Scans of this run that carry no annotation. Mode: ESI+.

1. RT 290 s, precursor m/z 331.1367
BEGIN PEAKS
259.1518 = 100
273.1310 = 14
331.1363 = 100
END PEAKS

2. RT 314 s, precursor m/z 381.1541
BEGIN PEAKS
115.0756 = 7
171.1162 = 8
173.0962 = 9
215.1065 = 8
229.1227 = 12
243.1387 = 10
257.1169 = 10
271.1321 = 15
285.1115 = 9
289.1432 = 10
299.1272 = 14
299.1633 = 10
303.1230 = 10
317.1374 = 22
317.1741 = 8
321.1319 = 13
327.1591 = 8
335.1485 = 13
345.1324 = 17
345.1699 = 10
363.1439 = 20
381.1517 = 100
END PEAKS

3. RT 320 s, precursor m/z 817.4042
BEGIN PEAKS
191.9330 = 5
323.3021 = 7
701.3951 = 11
759.3994 = 16
817.4061 = 100
END PEAKS

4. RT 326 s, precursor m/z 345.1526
BEGIN PEAKS
273.1311 = 76
273.1660 = 8
345.1519 = 100
END PEAKS

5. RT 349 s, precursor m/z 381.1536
BEGIN PEAKS
109.0651 = 5
119.0857 = 5
145.1012 = 5
203.1068 = 5
215.1075 = 5
229.1230 = 8
243.1383 = 5
257.1179 = 6
271.1325 = 7
289.1432 = 6
299.1271 = 6
299.1631 = 6
303.1217 = 6
317.1379 = 11
317.1740 = 7
327.1592 = 5
335.1484 = 8
345.1328 = 7
345.1698 = 9
363.1425 = 11
363.1810 = 9
381.1513 = 100
END PEAKS

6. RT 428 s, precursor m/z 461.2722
BEGIN PEAKS
389.2128 = 45
389.2518 = 100
END PEAKS

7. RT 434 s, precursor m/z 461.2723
BEGIN PEAKS
389.2132 = 17
389.2515 = 90
461.2779 = 100
END PEAKS

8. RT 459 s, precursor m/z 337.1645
BEGIN PEAKS
87.0805 = 30
107.0854 = 21
109.1013 = 16
119.0854 = 16
121.1013 = 15
135.0803 = 16
157.1015 = 17
159.1171 = 17
171.1168 = 18
185.1326 = 16
213.1273 = 16
217.1212 = 16
231.1385 = 24
235.1309 = 16
259.1329 = 21
273.1483 = 25
291.1591 = 19
301.1430 = 18
301.1795 = 20
319.1532 = 27
319.1905 = 27
337.1623 = 100
END PEAKS

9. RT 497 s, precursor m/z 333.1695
BEGIN PEAKS
93.0700 = 10
107.0854 = 11
109.0649 = 10
109.1012 = 9
145.1012 = 10
157.1009 = 12
159.1173 = 10
171.1171 = 10
199.1114 = 9
213.1273 = 11
227.1423 = 10
241.1590 = 10
255.1375 = 10
269.1538 = 11
273.1485 = 10
287.1642 = 15
287.2003 = 11
297.1483 = 10
297.1852 = 12
315.1587 = 24
315.1956 = 19
333.1678 = 100
END PEAKS

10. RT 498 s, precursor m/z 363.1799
BEGIN PEAKS
95.0857 = 12
107.0855 = 9
109.0651 = 9
109.1014 = 9
119.0855 = 11
121.1012 = 10
123.0802 = 10
157.1011 = 10
159.1171 = 10
171.1170 = 9
197.1335 = 10
270.1534 = 26
285.1487 = 12
299.1563 = 18
303.1591 = 11
317.1740 = 14
327.1581 = 12
327.1948 = 10
331.1851 = 14
345.1693 = 27
345.2059 = 10
363.1780 = 100
END PEAKS

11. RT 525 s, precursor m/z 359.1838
BEGIN PEAKS
81.0699 = 2
93.0698 = 2
95.0854 = 2
97.0648 = 2
105.0700 = 2
107.0856 = 3
109.0646 = 2
109.1011 = 2
119.0854 = 2
123.0417 = 3
123.0800 = 2
137.0584 = 2
137.0963 = 2
159.1165 = 2
161.0960 = 2
187.1118 = 2
281.1535 = 2
313.1790 = 2
327.1579 = 3
341.1757 = 4
341.2083 = 3
359.1830 = 100
END PEAKS

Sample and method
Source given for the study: environmental samples
Instrument: Q Exactive
Study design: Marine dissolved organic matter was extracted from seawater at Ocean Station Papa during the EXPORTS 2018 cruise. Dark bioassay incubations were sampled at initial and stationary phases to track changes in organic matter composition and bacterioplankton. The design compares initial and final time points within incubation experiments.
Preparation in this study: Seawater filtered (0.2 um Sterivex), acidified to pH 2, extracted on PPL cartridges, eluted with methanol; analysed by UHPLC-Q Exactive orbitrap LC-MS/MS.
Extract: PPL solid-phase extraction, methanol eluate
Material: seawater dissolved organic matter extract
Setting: dark incubation experiment
Project: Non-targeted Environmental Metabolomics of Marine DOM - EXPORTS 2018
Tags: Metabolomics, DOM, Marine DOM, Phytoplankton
